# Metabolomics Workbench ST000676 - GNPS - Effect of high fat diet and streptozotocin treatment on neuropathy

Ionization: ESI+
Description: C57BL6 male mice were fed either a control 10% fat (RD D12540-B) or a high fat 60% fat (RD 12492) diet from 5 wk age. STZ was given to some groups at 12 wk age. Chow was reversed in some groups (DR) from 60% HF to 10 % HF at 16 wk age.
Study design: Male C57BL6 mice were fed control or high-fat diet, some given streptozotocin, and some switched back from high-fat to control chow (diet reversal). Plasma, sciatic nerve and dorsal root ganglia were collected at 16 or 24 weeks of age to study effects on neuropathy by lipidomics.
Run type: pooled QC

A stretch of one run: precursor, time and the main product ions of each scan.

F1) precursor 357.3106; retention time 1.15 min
strong (>30%): 59.0619 256.9573 284.1154 340.1721 341.0916
medium (5-30%): 119.0841 189.1223 227.0483 228.0469 340.2359

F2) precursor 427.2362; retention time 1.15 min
strong (>30%): 427.2380
medium (5-30%): 59.0627 119.0867 395.1829
weak (<5%): 88.1090 133.0604 260.1391 344.9800 383.1759 409.2998

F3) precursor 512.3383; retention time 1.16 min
strong (>30%): 512.3367
medium (5-30%): 184.0726 459.3766 468.3664 477.3943 495.3949
weak (<5%): 104.1049 441.3712 477.3506 494.3171

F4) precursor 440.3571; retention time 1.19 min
strong (>30%): 423.3274 440.3593
medium (5-30%): 89.0603 133.0836 283.1767 423.2173
weak (<5%): 177.1118 229.2155 335.2926 423.2920

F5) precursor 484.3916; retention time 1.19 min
strong (>30%): 431.3540 449.3625 467.3687 484.3886
medium (5-30%): 88.1123 327.2060 389.3455 403.3590 413.3419 421.3696

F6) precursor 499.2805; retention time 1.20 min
strong (>30%): 499.2804
medium (5-30%): 59.0634 103.0884 481.3585 482.3681
weak (<5%): 102.1271 328.2099 457.2274 464.3806 497.7024

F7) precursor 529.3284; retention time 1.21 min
strong (>30%): 529.3283
medium (5-30%): 59.0620 494.3875 512.3940
weak (<5%): 350.3104 388.2544 456.2825 458.3744 476.3806 516.3088

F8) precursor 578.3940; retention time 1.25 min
strong (>30%): 520.3396
medium (5-30%): 184.0726 502.3286 578.3929

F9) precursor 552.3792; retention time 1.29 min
strong (>30%): 494.3249
medium (5-30%): 184.0723 552.3778
weak (<5%): 476.3124

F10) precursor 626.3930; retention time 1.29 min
strong (>30%): 568.3401
medium (5-30%): 184.0735 550.3291 626.3917

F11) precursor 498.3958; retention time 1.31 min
strong (>30%): 498.4013
medium (5-30%): 133.0856 177.1133 327.2025 481.3756
weak (<5%): 89.0591 184.0718 445.3237 463.3441 463.3690

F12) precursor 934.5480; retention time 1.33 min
strong (>30%): 520.3406 542.3214
medium (5-30%): 934.5569

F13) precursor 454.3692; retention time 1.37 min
strong (>30%): 283.1756 437.3463 454.3741
medium (5-30%): 89.0600 133.0852 177.1114
weak (<5%): 149.0214 401.3051 401.3343 413.2660

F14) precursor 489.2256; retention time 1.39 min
strong (>30%): 489.2296
medium (5-30%): 59.0626 416.2188 472.2832
weak (<5%): 105.0698 119.0845 120.0869 418.3765 436.3831 454.4010

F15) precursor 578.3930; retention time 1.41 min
strong (>30%): 520.3404
medium (5-30%): 184.0731 502.3301 578.3939

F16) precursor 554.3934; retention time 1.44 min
strong (>30%): 184.0728 496.3403
medium (5-30%): 554.3936

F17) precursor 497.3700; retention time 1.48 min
strong (>30%): 184.0724 185.0755
medium (5-30%): 104.1069 124.9992 479.3324

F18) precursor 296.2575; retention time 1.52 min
strong (>30%): 149.0226
medium (5-30%): 205.0856 279.1594
weak (<5%): 296.2583

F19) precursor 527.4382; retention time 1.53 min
strong (>30%): 59.0610 104.1052 184.0706 312.1276 426.1496 460.2458 510.3320 510.4201 518.3215 519.3167

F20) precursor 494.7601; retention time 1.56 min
strong (>30%): 184.0719 458.3910 459.3291 459.4048 476.3068 477.2621 477.3594 477.3944 478.3296
medium (5-30%): 431.3592

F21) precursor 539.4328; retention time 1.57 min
strong (>30%): 503.4131 521.4223 539.4329
medium (5-30%): 379.2840 391.3604 467.3878 468.3842 485.4013 504.4162 522.4218

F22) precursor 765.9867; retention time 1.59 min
strong (>30%): 518.3230
medium (5-30%): 459.2497 519.3282 765.9919

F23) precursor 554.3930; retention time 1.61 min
strong (>30%): 496.3406
medium (5-30%): 184.0733 478.3308 554.3943

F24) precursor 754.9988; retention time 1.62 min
strong (>30%): 496.3409 518.3230
medium (5-30%): 459.2481 497.3426 519.3247 754.9933
weak (<5%): 184.0720 478.3272

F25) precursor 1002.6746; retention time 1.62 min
strong (>30%): 991.6749 1002.6613
medium (5-30%): 496.3397 518.3214 534.2964 992.6719

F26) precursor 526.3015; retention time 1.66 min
strong (>30%): 459.2497 518.3231 526.3024
medium (5-30%): 104.1065 184.0692 203.0049 475.2260 483.2448 509.4003 519.3410

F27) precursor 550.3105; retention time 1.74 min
strong (>30%): 119.0853 184.0728 533.2916
medium (5-30%): 133.0633 237.1636 279.1193 297.1368 309.1324 413.1949 507.2484

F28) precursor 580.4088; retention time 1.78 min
strong (>30%): 522.3560
medium (5-30%): 184.0731 504.3457 580.4103

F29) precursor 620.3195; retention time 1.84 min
strong (>30%): 620.3250
medium (5-30%): 184.0726 504.2773 560.3040
weak (<5%): 104.1072 162.9456 321.2099 445.2033 457.2018 501.2266

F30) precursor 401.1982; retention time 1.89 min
strong (>30%): 401.1981
medium (5-30%): 319.1948 341.1923
weak (<5%): 240.2395 281.1874

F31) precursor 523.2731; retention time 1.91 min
strong (>30%): 184.0733 505.3495
medium (5-30%): 104.1075 105.1109 185.0762 340.2936
weak (<5%): 124.9990 521.6950

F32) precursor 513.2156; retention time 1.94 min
strong (>30%): 457.1519 513.2158
medium (5-30%): 184.0725 185.0785 186.0779 478.3958 495.3527 496.4067

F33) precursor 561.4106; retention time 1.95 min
strong (>30%): 561.4072
medium (5-30%): 502.2463
weak (<5%): 59.0623 104.1082 281.1746 283.1921 501.2314 525.4354 532.3430 544.4448

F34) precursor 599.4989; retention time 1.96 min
strong (>30%): 319.1956 599.4957
medium (5-30%): 59.0631 512.3677

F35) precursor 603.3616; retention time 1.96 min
strong (>30%): 325.2127 603.3688
medium (5-30%): 301.1430

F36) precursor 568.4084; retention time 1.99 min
strong (>30%): 510.3561
medium (5-30%): 184.0730 492.3439 568.4094

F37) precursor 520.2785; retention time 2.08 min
strong (>30%): 447.1944 503.2557
medium (5-30%): 184.0726 313.1206

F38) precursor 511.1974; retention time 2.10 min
strong (>30%): 184.0731 455.1375 493.3481 511.1991
medium (5-30%): 104.1069 185.0750
weak (<5%): 105.1104 124.9992 328.2937

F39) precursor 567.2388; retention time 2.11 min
strong (>30%): 567.2393
medium (5-30%): 59.0622 509.3856 526.2419 532.4653 550.4481
weak (<5%): 319.1957 508.3890 532.4348 549.4665

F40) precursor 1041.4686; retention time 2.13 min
strong (>30%): 510.3552 553.2562 1041.4735
medium (5-30%): 511.3591

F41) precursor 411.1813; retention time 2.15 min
strong (>30%): 133.0632 411.1790
medium (5-30%): 243.1049 296.1847 304.6964 393.3333
weak (<5%): 89.0590 151.0779 304.6850 310.1747

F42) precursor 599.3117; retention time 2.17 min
strong (>30%): 531.2772 599.3132
medium (5-30%): 69.0453 119.0842 397.2021
weak (<5%): 111.0915 219.1742 263.1300 411.1846

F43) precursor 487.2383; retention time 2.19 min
strong (>30%): 487.2397
medium (5-30%): 217.0973 235.1086 281.0703
weak (<5%): 135.1197 149.0359 151.0506 197.0105 431.1830 469.2396

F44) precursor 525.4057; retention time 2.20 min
strong (>30%): 184.0730
medium (5-30%): 185.0762 507.3646
weak (<5%): 198.0874

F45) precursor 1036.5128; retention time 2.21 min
strong (>30%): 531.2745 548.3011 1036.5139
medium (5-30%): 397.2009

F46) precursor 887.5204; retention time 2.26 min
strong (>30%): 399.3083
medium (5-30%): 846.6272 887.5287

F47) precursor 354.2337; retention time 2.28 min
strong (>30%): 295.1917
medium (5-30%): 313.2015 336.2250 337.2570 354.2335

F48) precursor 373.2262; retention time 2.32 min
strong (>30%): 264.2434 295.1949 338.2799
medium (5-30%): 246.2255 263.2306 313.2010 332.1776 355.2107 355.2280 356.3246

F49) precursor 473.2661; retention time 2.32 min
strong (>30%): 473.2668
medium (5-30%): 59.0617
weak (<5%): 133.1024 378.9347 413.1735 413.2748 455.3397

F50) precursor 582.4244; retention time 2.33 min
strong (>30%): 524.3719
medium (5-30%): 184.0732 506.3631 582.4268

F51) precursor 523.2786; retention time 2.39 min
strong (>30%): 523.2733
medium (5-30%): 59.0627 184.0740 487.4163 505.4188 506.3516
weak (<5%): 185.0791 347.2888 505.3499 505.3776

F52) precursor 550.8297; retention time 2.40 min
strong (>30%): 184.0713 506.3581 534.2881 550.8357
medium (5-30%): 104.1091 119.0864 521.2688 533.2831 533.3114 533.4044

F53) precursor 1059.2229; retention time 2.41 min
strong (>30%): 1047.7416 1048.7411 1059.2252
medium (5-30%): 524.3707 546.3538
weak (<5%): 525.3723 547.3509

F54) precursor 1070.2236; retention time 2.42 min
strong (>30%): 546.3548 547.3580 1070.2214
medium (5-30%): 487.2766 488.2865

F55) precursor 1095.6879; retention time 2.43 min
strong (>30%): 546.3536 547.3575
medium (5-30%): 487.2765 524.3732 564.3280 565.3308 1069.7002 1069.7426 1070.7261 1077.7213

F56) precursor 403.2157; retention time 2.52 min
strong (>30%): 321.2112 403.2132
medium (5-30%): 343.2012 362.2353

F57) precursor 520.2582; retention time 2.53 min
strong (>30%): 377.0917 433.1548 503.2333
medium (5-30%): 147.0199 321.0303 503.4114
weak (<5%): 184.0731

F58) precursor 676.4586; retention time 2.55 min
strong (>30%): 616.1749 676.4592
medium (5-30%): 184.0730
weak (<5%): 640.4745

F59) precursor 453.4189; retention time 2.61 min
strong (>30%): 133.0850 239.1487 240.1519 436.3701
medium (5-30%): 89.0599 134.0907 177.1113

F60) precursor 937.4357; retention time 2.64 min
strong (>30%): 301.1402 659.2883 937.4418

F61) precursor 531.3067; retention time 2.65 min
strong (>30%): 119.0860
medium (5-30%): 133.0651 235.1471 263.1286 307.1186 397.2029 411.1818
weak (<5%): 243.1024

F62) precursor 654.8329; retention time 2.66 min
strong (>30%): 581.2448 582.2486 637.3070 638.3116
medium (5-30%): 337.0247 525.1820 526.1855
weak (<5%): 393.0883

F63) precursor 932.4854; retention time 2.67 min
strong (>30%): 637.3077 654.3343
medium (5-30%): 581.2447 932.4895

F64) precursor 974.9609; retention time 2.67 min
strong (>30%): 637.3079 659.2889 974.9647
medium (5-30%): 581.2451 638.3108 654.3321 660.2928
weak (<5%): 639.3094 655.3367

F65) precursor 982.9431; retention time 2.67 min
strong (>30%): 637.3058 675.2564 982.9521
medium (5-30%): 581.2489 638.3134 654.3353 676.2618

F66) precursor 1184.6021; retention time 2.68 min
strong (>30%): 531.2755 1184.6050
medium (5-30%): 397.2038 548.3029 637.3070

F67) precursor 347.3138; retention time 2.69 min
strong (>30%): 69.0453 89.0612 98.9873 151.0946 176.9926 222.9058 227.1866 329.2902 330.9982
medium (5-30%): 330.0065

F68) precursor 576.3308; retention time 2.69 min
strong (>30%): 531.2773 576.3360
medium (5-30%): 119.0850 133.0672 263.1254 397.2021 404.3646 411.1821 541.4530 558.4650

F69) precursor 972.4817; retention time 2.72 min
strong (>30%): 637.3081 654.3361 972.4872
medium (5-30%): 581.2452 638.3135 655.3393

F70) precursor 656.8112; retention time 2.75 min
strong (>30%): 583.2504 637.3020 639.3113 640.3159
medium (5-30%): 527.1909 581.2411 582.2492 584.2514 654.3319 656.8089

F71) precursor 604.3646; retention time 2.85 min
strong (>30%): 604.3665
medium (5-30%): 74.0979 325.2709 326.2748 531.2723
weak (<5%): 119.0850 184.0716 323.2766 324.2796 569.4125

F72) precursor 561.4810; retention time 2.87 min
strong (>30%): 561.4880
medium (5-30%): 502.3023 543.4880
weak (<5%): 279.2347 293.2477 449.3670 501.3000 501.3322 543.4557 544.3652

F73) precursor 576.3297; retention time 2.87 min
strong (>30%): 531.2782 576.3356
medium (5-30%): 119.0854 133.0640 263.1289 397.2002 558.4567 559.3018
weak (<5%): 280.1638 411.1853

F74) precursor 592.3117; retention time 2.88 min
strong (>30%): 433.1552 557.4562 575.4683
medium (5-30%): 377.0928 403.3607 521.4364 539.4467 575.2939
weak (<5%): 279.2327 389.3420

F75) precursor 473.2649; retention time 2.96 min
strong (>30%): 473.2663
medium (5-30%): 59.0620

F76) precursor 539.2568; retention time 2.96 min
strong (>30%): 539.2551
medium (5-30%): 159.0796 175.0156 483.1883 522.4269
weak (<5%): 131.0844 231.0755 253.1230 261.1122 504.4113

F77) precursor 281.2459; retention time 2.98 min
strong (>30%): 149.0224 150.0254 151.0275
medium (5-30%): 206.0885 207.0903
weak (<5%): 121.0285

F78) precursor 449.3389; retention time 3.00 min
strong (>30%): 59.0621
medium (5-30%): 171.1448 403.3796 413.3391 431.3586
weak (<5%): 413.3596

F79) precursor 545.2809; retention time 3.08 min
strong (>30%): 435.1693 545.2788
medium (5-30%): 183.0402 229.0021 379.1103

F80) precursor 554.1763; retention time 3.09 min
strong (>30%): 355.0705 371.1009
medium (5-30%): 207.0281 223.0637 267.0000 281.0506 420.1808 519.1387 537.1622 554.1760

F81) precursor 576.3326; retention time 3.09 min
strong (>30%): 531.2744 576.3329
medium (5-30%): 119.0842 263.1298 279.1617 280.1544 280.1693 307.1122 540.4598 558.4593

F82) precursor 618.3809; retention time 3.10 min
strong (>30%): 618.3792
medium (5-30%): 88.1122 531.2801
weak (<5%): 88.0746 119.0863 338.2405 339.2481 435.1864 559.1650 616.4766

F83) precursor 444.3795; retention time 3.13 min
strong (>30%): 59.0619 444.3800
medium (5-30%): 185.1184 302.1523 310.2062 310.2211 363.3628 381.3722 408.3890 409.3734

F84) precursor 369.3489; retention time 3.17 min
strong (>30%): 266.9771 324.3245
medium (5-30%): 109.1002 164.9547 189.1662 301.1261 301.1438 301.1620 334.2872 351.3252

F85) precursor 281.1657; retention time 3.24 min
strong (>30%): 149.0225 150.0261 151.0278
medium (5-30%): 206.0865 207.0903 281.1639
weak (<5%): 205.0844

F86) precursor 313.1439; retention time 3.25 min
strong (>30%): 91.0542 149.0226 205.0869 313.1481
medium (5-30%): 239.0699
weak (<5%): 59.0612 271.2675

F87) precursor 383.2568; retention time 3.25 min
strong (>30%): 323.2262 383.2564
medium (5-30%): 301.1401
weak (<5%): 341.2358

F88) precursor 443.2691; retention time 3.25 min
strong (>30%): 309.2090 323.2251 383.2508
medium (5-30%): 341.2369

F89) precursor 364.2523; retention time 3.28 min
strong (>30%): 323.2265 329.2941 347.3080
medium (5-30%): 253.2504 254.2555 255.2610 273.2618 327.2897 364.2565

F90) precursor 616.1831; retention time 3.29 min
strong (>30%): 616.1790
medium (5-30%): 557.1653
weak (<5%): 281.2480 282.2520 283.2535 299.2654 317.2700 498.1525 581.5074 599.5248

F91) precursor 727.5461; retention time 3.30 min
strong (>30%): 667.5198
medium (5-30%): 309.2083 383.2513 443.2691 607.4956

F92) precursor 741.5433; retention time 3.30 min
strong (>30%): 184.0749 397.2929 463.3884 659.3398 724.5112
medium (5-30%): 285.1623 439.2401 681.4204 681.4426 724.3973

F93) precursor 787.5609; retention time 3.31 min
strong (>30%): 443.2680 787.5602
medium (5-30%): 309.2094 383.2444 443.3192 443.3492 667.5174 727.4858 727.5342
weak (<5%): 667.5476

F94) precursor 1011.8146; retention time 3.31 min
strong (>30%): 667.5201 1011.8174
weak (<5%): 727.4642 727.5220 727.5516 951.6013 951.7823

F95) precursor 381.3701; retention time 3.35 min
strong (>30%): 102.1279 103.1311
medium (5-30%): 103.0855 149.0237 279.1555 279.1678 323.2238 363.3042 363.3673 381.3715

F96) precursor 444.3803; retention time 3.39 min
strong (>30%): 444.3807
medium (5-30%): 59.0626 323.2268 324.2278 409.3650
weak (<5%): 309.2153 310.2198 381.3790 427.2378 427.3766

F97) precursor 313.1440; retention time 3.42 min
strong (>30%): 91.0543 149.0223
medium (5-30%): 205.0860 212.1265 239.0699 271.9429 281.2501

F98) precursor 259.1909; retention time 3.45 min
strong (>30%): 98.9749 158.0122
medium (5-30%): 140.0026 158.9925 199.0390 200.0213 200.1247 217.1337 222.9035 242.1399

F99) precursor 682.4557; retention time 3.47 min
strong (>30%): 682.4563
medium (5-30%): 59.0621 531.2756 637.3459 665.3501
weak (<5%): 119.0855 133.0644 237.1649 307.1219 411.1895

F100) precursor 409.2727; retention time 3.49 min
strong (>30%): 149.0221 150.0259 392.2877
medium (5-30%): 167.0331 168.0352 279.1609 280.1590 409.2770
